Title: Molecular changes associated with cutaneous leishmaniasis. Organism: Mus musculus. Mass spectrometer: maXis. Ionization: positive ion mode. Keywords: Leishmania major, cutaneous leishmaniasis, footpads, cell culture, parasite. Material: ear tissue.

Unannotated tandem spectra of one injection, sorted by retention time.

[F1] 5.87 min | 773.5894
86.0996 20
87.1028 2
125.0029 13
184.0760 100
185.0779 7

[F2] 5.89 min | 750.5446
79.0573 14
81.0735 5
86.0999 31
91.0589 9
93.0720 11
95.0883 10
104.1091 4
105.0490 4
105.0729 6
107.0890 5
109.1050 6
117.0725 5
119.0883 5
125.0024 18
184.0758 100
185.0789 10
361.2770 5
387.2921 4

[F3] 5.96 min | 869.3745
83.0518 4
86.0999 23
91.0573 36
117.0730 3
119.0886 69
120.0904 5
125.0026 16
184.0761 100
185.0790 5
245.0784 2
263.0854 9
341.1353 3
395.2383 2

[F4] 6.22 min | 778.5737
79.0577 6
81.0732 7
83.0871 3
86.0994 40
87.1035 4
91.0566 5
93.0723 4
95.0892 14
97.1038 4
98.9890 3
105.0724 5
125.0029 25
146.9823 9
184.0759 100
389.3079 5
390.3127 3
577.5207 3
694.0126 2

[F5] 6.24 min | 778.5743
79.0577 6
81.0732 8
83.0886 3
86.1001 38
91.0577 6
93.0736 7
95.0890 5
104.1116 5
105.0744 5
109.1017 5
121.1034 3
125.0012 17
133.1059 4
146.9843 7
184.0761 100
389.3075 8
577.5233 3
723.5008 5

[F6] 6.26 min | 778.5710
79.0572 5
81.0727 4
86.0993 34
91.0585 9
93.0760 3
95.0899 5
97.0699 3
105.0728 3
107.0881 2
125.0025 22
131.0867 5
133.1064 3
146.9886 6
184.0759 100
185.0789 7
389.3057 5
577.5148 3
723.5004 4

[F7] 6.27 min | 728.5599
79.0569 6
81.0724 15
83.0881 13
86.0995 24
93.0729 7
95.0892 30
109.1043 9
119.0886 5
123.1199 6
125.0019 20
184.0760 100
185.0789 6
305.2876 6
308.2999 12
339.2910 37
340.2928 14
390.2787 10
728.5569 11

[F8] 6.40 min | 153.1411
95.0680 9
109.0813 5
111.0941 22
113.1034 15
153.1411 100

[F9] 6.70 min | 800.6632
81.0733 7
82.0684 7
86.0990 15
95.0884 4
121.1034 3
123.1194 3
125.0015 16
184.0762 100
185.0791 4
236.2397 3
252.2717 10
253.2724 3
264.2711 53
265.2742 7
282.2807 5
602.5854 3
620.5980 4
797.7800 4

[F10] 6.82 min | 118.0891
92.9526 9
98.9504 5
100.1142 10
104.9446 21
112.9564 27
115.9690 14
118.0898 100

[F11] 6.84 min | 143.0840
83.0632 3
88.0759 4
98.9526 12
98.9962 4
101.0748 3
116.9754 2
121.9425 5
121.9688 100
124.0790 4
131.9648 14

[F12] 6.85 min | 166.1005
83.0652 18
84.0468 11
107.0612 6
109.0812 5
123.0934 5
124.0900 100
143.9710 5
148.0878 3
149.0948 5
151.0636 4
166.1002 14

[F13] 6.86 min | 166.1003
81.0434 4
83.0629 13
84.0477 11
107.0640 7
108.0813 3
124.0902 100
125.0724 3
125.0923 6
166.1018 12

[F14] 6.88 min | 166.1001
83.0636 40
84.0490 11
124.0898 100
125.0959 4
142.9680 4
152.1174 4
166.0998 24

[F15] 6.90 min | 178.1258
91.0579 100
92.0585 18
92.1150 5
107.0647 11
109.0765 16
112.9194 14
116.0553 10
119.0552 28
120.9927 4
137.9213 12
148.0875 9
150.0570 14
160.0744 14
163.0924 9
178.1256 29

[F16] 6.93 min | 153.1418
98.0797 6
102.9536 6
125.1099 17
153.1420 100

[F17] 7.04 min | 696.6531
79.0577 5
81.0730 5
82.0680 20
83.0879 5
95.0892 5
109.1005 3
121.1055 5
135.1231 3
236.2389 6
238.2553 12
250.2564 100
251.2614 16
264.2808 3
268.2646 20
269.2692 7
539.6099 3
678.6429 7
679.6342 4

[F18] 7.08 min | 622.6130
79.0571 25
81.0628 10
81.0742 12
82.0679 43
93.0741 16
95.0752 8
95.0898 10
96.0838 19
110.0999 6
191.1438 8
192.1480 8
236.2402 100
237.2464 11
250.2561 26
251.2549 10
254.2523 23
262.2557 12
264.2714 40

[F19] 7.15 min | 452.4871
81.0729 14
85.0696 6
88.0791 25
93.9954 8
100.1147 6
102.0941 13
109.1040 7
132.0103 8
139.1152 8
186.9984 5
189.0056 5
199.1138 6
200.2005 6
201.2045 11
228.2348 6
284.3002 6
315.7653 6
452.4841 100

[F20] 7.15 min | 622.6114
81.0741 18
82.0681 35
83.0731 7
86.1004 11
89.0666 7
93.0726 8
96.0842 19
98.9900 5
107.0911 6
150.1446 5
236.2401 100
237.2453 18
250.2539 20
254.2490 16
264.2729 31
265.2726 6
604.5993 10
622.6085 6

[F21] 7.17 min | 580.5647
79.0580 8
81.0617 5
81.0733 12
82.0692 35
93.0728 8
95.0866 9
96.0879 5
184.0776 6
222.2196 6
236.2402 23
237.2444 5
238.2569 11
250.2555 100
251.2591 20
254.2497 6
268.2651 16
282.2781 11
562.5535 9

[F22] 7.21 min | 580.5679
81.0727 11
82.0680 22
83.0892 11
94.0666 4
208.2053 10
222.2259 8
223.2243 4
236.2409 31
237.2433 15
238.2560 16
250.2556 100
251.2601 10
254.2460 7
255.2589 4
268.2650 7
282.2819 14
283.2753 5
562.5565 13

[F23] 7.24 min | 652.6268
79.0564 7
81.0734 5
82.0684 24
83.0890 3
93.0740 7
95.0876 5
96.0850 10
121.1038 4
224.2380 6
236.2383 15
238.2560 10
250.2559 100
251.2605 14
264.2719 8
265.2731 6
268.2667 14
282.3175 3
634.6167 5

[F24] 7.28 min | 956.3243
91.0560 18
119.0883 55
297.1674 25
315.0823 38
317.0804 13
355.0169 14
393.1268 21
405.0717 20
439.0907 74
440.0896 22
441.0859 30
455.0825 20
457.0802 14
523.1451 14
585.1120 18
915.2997 100
916.3062 52
917.3001 59

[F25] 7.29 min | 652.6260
81.0728 12
82.0689 19
83.0897 6
93.0730 8
96.0839 6
222.2265 3
224.2402 7
236.2395 48
237.2436 9
238.2540 10
239.2588 3
250.2551 100
251.2585 14
254.2580 4
264.2728 13
268.2651 12
634.6154 5
635.6166 3

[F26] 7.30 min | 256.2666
85.0668 9
88.0782 12
89.0652 13
95.0892 16
97.0687 12
102.0901 11
109.0693 9
116.1089 14
137.0622 14
159.0698 8
172.1185 18
198.1030 7
208.0901 13
239.1041 7
256.2666 100

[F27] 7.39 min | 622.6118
79.0566 13
80.0528 5
81.0608 10
81.0735 8
82.0684 53
93.0724 6
96.0844 44
107.0948 8
236.2401 100
237.2456 21
250.2546 26
254.2516 14
255.2565 12
264.2728 21
265.2702 5
282.2810 9
604.4963 5
604.6199 5

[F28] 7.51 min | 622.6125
79.0586 12
81.0597 9
81.0729 9
82.0685 45
93.0723 11
95.0882 9
96.0842 27
110.1010 4
121.1023 8
135.1206 5
224.2374 8
236.2400 100
237.2413 21
250.2512 21
254.2506 17
264.2709 28
265.2697 9
603.5918 4

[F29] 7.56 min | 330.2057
84.0913 18
113.0623 14
118.0704 13
119.0842 12
120.0833 18
124.0900 100
125.0731 13
148.0891 35
158.1010 16
165.1196 19
190.0050 13
202.1639 13
206.1442 17
207.1325 12
213.8813 13
214.1857 17
245.1192 15
330.2094 13

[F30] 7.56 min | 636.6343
79.0556 10
81.0729 13
82.0679 36
93.0741 11
96.0819 9
105.0748 6
236.2395 21
237.2444 6
248.2330 6
250.2554 100
251.2565 19
254.2893 7
263.2614 4
264.2690 15
268.2684 8
296.3383 4
310.3560 5
619.6364 8

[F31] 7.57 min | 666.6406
79.0572 13
81.0730 9
82.0676 46
83.0882 8
93.0730 10
95.0854 6
96.0831 12
121.1048 8
224.2404 9
236.2398 100
237.2435 19
238.2549 5
250.2560 25
254.2500 13
264.2708 44
265.2725 7
268.2618 6
648.6357 6

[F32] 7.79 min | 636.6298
79.0577 25
81.0586 9
81.0737 14
82.0681 30
95.0747 7
95.0879 9
96.0835 22
110.0988 7
236.2428 8
238.2506 9
250.2556 100
251.2594 25
252.2642 8
254.2865 8
264.2710 9
268.2639 13
268.3033 14
482.5383 7

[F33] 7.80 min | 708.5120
91.0560 9
147.1219 9
251.0512 30
252.0524 8
327.0808 99
328.0815 27
383.1415 61
384.1435 25
439.2054 84
440.2094 24
495.2680 100
496.2674 20
551.3290 62
552.3321 18
607.3928 70
608.3972 15
663.4551 30
664.4530 17

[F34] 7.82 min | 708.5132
147.1199 17
251.0480 24
307.1123 10
327.0800 84
328.0826 16
383.1426 84
384.1513 16
439.2059 91
440.2097 23
495.2675 100
496.2713 31
551.3286 50
552.3311 16
607.3936 53
608.3934 22
663.4554 35
664.4581 18
708.5154 14

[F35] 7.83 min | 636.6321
79.0565 11
81.0626 5
82.0679 20
83.0900 4
95.0737 4
96.0849 14
107.0892 4
110.1004 6
121.1034 4
236.2347 4
238.2538 4
250.2566 100
251.2574 14
262.2584 4
264.2747 7
268.2657 7
268.3037 10
510.5607 5

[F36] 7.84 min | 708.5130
147.1198 12
251.0480 25
307.1109 12
327.0805 64
328.0826 11
383.1429 66
384.1458 14
439.2054 82
440.2084 19
495.2677 100
496.2709 28
551.3315 47
552.3326 15
607.3922 39
608.3984 14
663.4561 36
664.4594 15
708.5168 8

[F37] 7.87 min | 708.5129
147.1199 16
251.0493 27
307.1111 11
327.0802 90
328.0844 15
383.1421 71
384.1458 23
439.2043 86
440.2086 23
495.2675 100
496.2705 34
551.3307 51
552.3341 18
607.3936 55
608.3942 20
663.4551 32
664.4575 14
708.5143 16

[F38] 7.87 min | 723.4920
251.0480 24
307.1134 8
327.0804 63
328.0844 13
383.1435 45
384.1466 17
439.2040 71
440.2079 16
495.2680 82
496.2700 31
551.3335 37
552.3348 17
607.3936 33
608.3964 10
663.4532 27
664.4592 14
685.4379 100
686.4399 41

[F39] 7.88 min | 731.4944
86.0989 11
95.0912 8
104.1116 7
184.0750 23
236.2413 12
327.0841 11
339.2931 13
340.2972 11
383.1458 17
439.2111 9
495.2660 21
551.3336 9
607.3899 6
663.4501 7
685.4237 12
686.4442 93
687.4452 100
688.4424 20

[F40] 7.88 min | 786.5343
81.0723 2
86.1005 3
123.0582 3
123.0967 2
124.0899 100
125.0022 6
125.0893 18
184.0759 41
327.0779 3
383.1416 4
495.2732 5
551.3323 3
607.3867 3
663.4633 2

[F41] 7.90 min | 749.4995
83.0631 36
84.0475 20
84.0830 6
86.0985 6
87.0587 100
184.0752 15
251.0504 23
327.0811 30
383.1464 25
384.1446 16
439.2053 53
440.2106 13
495.2701 43
496.2719 16
551.3305 25
607.3961 17
608.3861 8
663.4533 20

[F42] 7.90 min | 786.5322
81.0722 3
82.0687 2
83.0620 2
86.1001 12
109.1056 2
123.0560 3
123.0939 4
124.0897 100
125.0025 5
125.0830 13
184.0760 35
185.0779 2
383.1398 5
439.2001 2
495.2706 4
551.3301 2

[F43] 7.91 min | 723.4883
147.1182 11
251.0493 22
327.0798 59
328.0818 8
383.1427 40
384.1487 9
439.2041 53
440.2068 14
495.2687 65
496.2712 28
551.3273 27
552.3345 8
607.3930 27
608.3968 10
663.4551 22
664.4587 14
685.4357 100
686.4427 32

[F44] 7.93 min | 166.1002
83.0644 25
84.0480 10
107.0637 5
124.0898 100
125.0922 8
148.0882 4
166.0982 8

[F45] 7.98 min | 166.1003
83.0641 23
84.0480 7
84.0687 3
107.0622 4
124.0903 100
125.0921 11
148.0914 4
166.1003 4

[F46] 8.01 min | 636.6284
79.0567 6
81.0706 11
82.0700 17
83.0880 5
94.0673 5
95.0880 9
96.0896 4
236.2358 5
240.2726 4
250.2560 100
251.2590 20
254.2821 5
264.2714 9
268.2632 5
268.2915 4
310.3134 5
482.5297 10
483.5432 5

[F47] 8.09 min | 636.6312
79.0559 4
82.0685 29
93.0734 4
95.0727 5
95.0893 5
96.0835 14
110.1024 4
135.1236 6
248.2392 4
250.2555 100
251.2638 6
264.2726 5
268.2690 18
269.2687 4
270.2786 5
482.5247 4
510.5634 9
511.5652 5

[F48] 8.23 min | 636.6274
79.0574 7
81.0726 8
82.0683 41
83.0889 6
91.0580 9
93.0740 16
94.0713 5
95.0898 10
96.0823 6
226.2550 9
236.2355 16
250.2552 100
251.2573 24
264.2708 11
268.2645 15
282.2752 7
282.3236 6
510.5601 11

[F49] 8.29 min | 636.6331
79.0571 17
80.0524 7
81.0725 9
82.0683 38
83.0906 7
91.0577 7
95.0899 6
96.0829 13
135.1234 6
250.2566 100
251.2601 15
264.2684 7
268.2635 16
268.3066 10
269.3020 5
482.5297 5
618.6231 6
636.6328 8

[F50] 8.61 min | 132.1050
86.0996 18
87.1031 6
88.0056 14
98.9544 6
108.9506 5
118.9670 7
121.9686 100

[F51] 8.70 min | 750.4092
147.1191 21
191.1457 8
219.0960 18
269.1011 10
271.0819 11
331.1456 29
333.0696 18
387.2109 12
471.1525 20
473.1549 9
487.1844 13
693.3467 30
694.3512 9
695.3468 22
709.3804 100
710.3837 38
711.3808 42
712.3878 19

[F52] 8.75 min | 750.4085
147.1189 21
191.1456 8
219.0960 16
271.0778 10
317.0372 9
331.1482 22
333.0700 15
387.2115 11
471.1500 16
473.1506 8
487.1819 9
693.3506 30
694.3535 12
695.3502 14
709.3815 100
710.3854 40
711.3804 46
712.3807 15

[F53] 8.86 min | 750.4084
147.1184 7
219.0975 10
269.0965 8
271.0755 10
331.1492 23
333.0694 12
335.0672 10
387.2094 9
449.1334 7
473.1552 10
487.1862 14
693.3486 40
694.3523 14
695.3543 12
709.3807 100
710.3865 39
711.3823 51
712.3813 15

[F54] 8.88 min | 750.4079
147.1185 21
219.0941 11
269.0991 10
271.0799 6
331.1463 18
332.1492 8
333.0727 17
387.2032 12
471.1500 12
472.1587 7
487.1745 6
693.3560 27
694.3560 18
695.3474 10
709.3823 100
710.3840 42
711.3779 33
712.3861 18

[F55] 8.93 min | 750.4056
147.1177 20
191.1446 8
219.0967 17
269.0992 8
317.0446 10
333.0650 9
387.2114 9
471.1540 20
487.1790 12
489.1765 13
653.3204 8
693.3525 33
694.3568 10
695.3495 15
709.3790 100
710.3867 51
711.3791 45
712.3837 21

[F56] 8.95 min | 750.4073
147.1209 11
219.0952 8
271.0778 6
331.1484 10
333.0697 9
471.1544 7
473.1511 9
487.1837 6
489.1708 6
631.4280 6
653.3305 5
693.3499 25
694.3527 8
695.3480 12
709.3812 100
710.3846 38
711.3792 39
712.3803 16

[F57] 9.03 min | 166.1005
83.0632 26
84.0476 11
84.0669 2
107.0645 7
124.0898 100
125.0924 5
166.1015 10

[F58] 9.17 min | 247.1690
83.0640 19
84.0673 4
87.1098 2
107.0630 7
108.0652 3
124.0894 100
125.0913 9
148.0900 29
149.0937 2
165.1168 8
189.1205 3
247.1679 6

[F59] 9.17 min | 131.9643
80.9455 10
86.0994 22
121.9687 100
122.9722 7

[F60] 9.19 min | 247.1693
83.0634 13
107.0640 9
124.0897 100
125.0931 6
148.0897 12
165.1162 4
189.1187 3
206.1423 2
247.1716 3

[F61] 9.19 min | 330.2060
81.0737 7
83.0634 50
84.0556 10
107.0653 33
124.0899 100
125.0916 11
148.0893 79
149.0986 9
159.1056 7
165.1179 94
166.0972 10
172.0909 7
206.1476 19
207.1275 40
208.1425 9
230.1444 35
231.1209 9
290.0627 8

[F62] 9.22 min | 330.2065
83.0634 80
84.0501 10
107.0629 11
108.0471 3
124.0897 100
125.0751 5
125.0957 5
148.0893 60
165.1168 59
166.1129 7
189.1111 4
190.0996 5
206.1451 4
207.1252 19
208.1126 4
230.1451 18
231.1272 5
249.1043 3

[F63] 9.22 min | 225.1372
84.0459 11
85.9491 19
96.9409 7
107.0607 7
116.9755 11
117.9834 15
124.0878 21
125.0755 100
132.8572 6
134.9634 23

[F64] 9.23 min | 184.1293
82.0677 11
83.0674 9
84.0483 100
85.0517 7
93.9584 9
101.0732 36
102.9546 9
108.0501 3
109.0476 5
116.9735 33
123.0926 5
124.0897 29
125.0749 58
126.9736 9
141.1216 5
142.1145 9
142.9672 7
149.0718 6

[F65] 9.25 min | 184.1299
83.0650 11
83.0832 10
84.0480 67
85.0371 10
85.9502 9
101.0719 18
102.9601 11
102.9796 4
108.0497 10
116.9756 18
117.9824 14
124.0895 34
125.0741 100
126.0775 10
142.0995 29
143.9618 8
145.9868 7
150.9713 11

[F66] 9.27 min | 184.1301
84.0473 100
90.9525 4
113.9589 6
116.9783 15
117.9821 4
118.9765 3
124.0889 23
125.0736 33
126.0697 3
142.1031 7
148.9626 6
177.9637 3

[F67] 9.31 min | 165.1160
83.0635 35
102.9475 24
107.0640 75
116.9738 11
118.9666 4
122.9758 16
123.0425 6
124.0887 100
125.0810 13
135.9718 11
148.0879 32
165.1166 14

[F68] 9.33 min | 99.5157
74.9406 12
90.9518 30
92.9521 9
97.0140 100

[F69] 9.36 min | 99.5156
74.9394 8
79.0024 22
87.0083 45
88.0106 11
89.0052 9
90.9490 17
93.9564 10
95.0659 12
96.0119 24
96.9891 18
97.0135 100

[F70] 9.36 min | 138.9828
75.9459 13
78.9117 15
92.0506 17
99.9506 17
108.9616 11
115.9667 69
116.9751 100
118.9712 10
123.9483 16
125.9594 13
126.9697 19
131.9773 14
133.9747 12

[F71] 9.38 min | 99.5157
74.9391 36
79.0024 23
87.0093 100
88.0050 30
88.0314 22
88.0709 23
90.9468 29
91.9529 18
92.9513 22
96.0176 39
97.0112 68
98.0072 18

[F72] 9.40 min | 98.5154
74.9433 12
75.0017 11
77.9272 20
78.0019 6
84.0050 90
87.0083 61
89.9549 16
90.9514 39
93.0102 14
95.0157 18
96.0141 95
97.0126 100

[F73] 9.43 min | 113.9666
74.9413 10
89.9547 4
90.9504 100
91.0063 12
99.0093 7
100.0088 5
100.9463 12
107.9656 3
108.9609 38
113.9677 4

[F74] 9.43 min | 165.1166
84.9650 17
90.9553 12
100.9478 12
107.0638 59
110.9314 16
124.0885 100
125.0942 13
127.0295 5
128.9620 17
134.9682 11
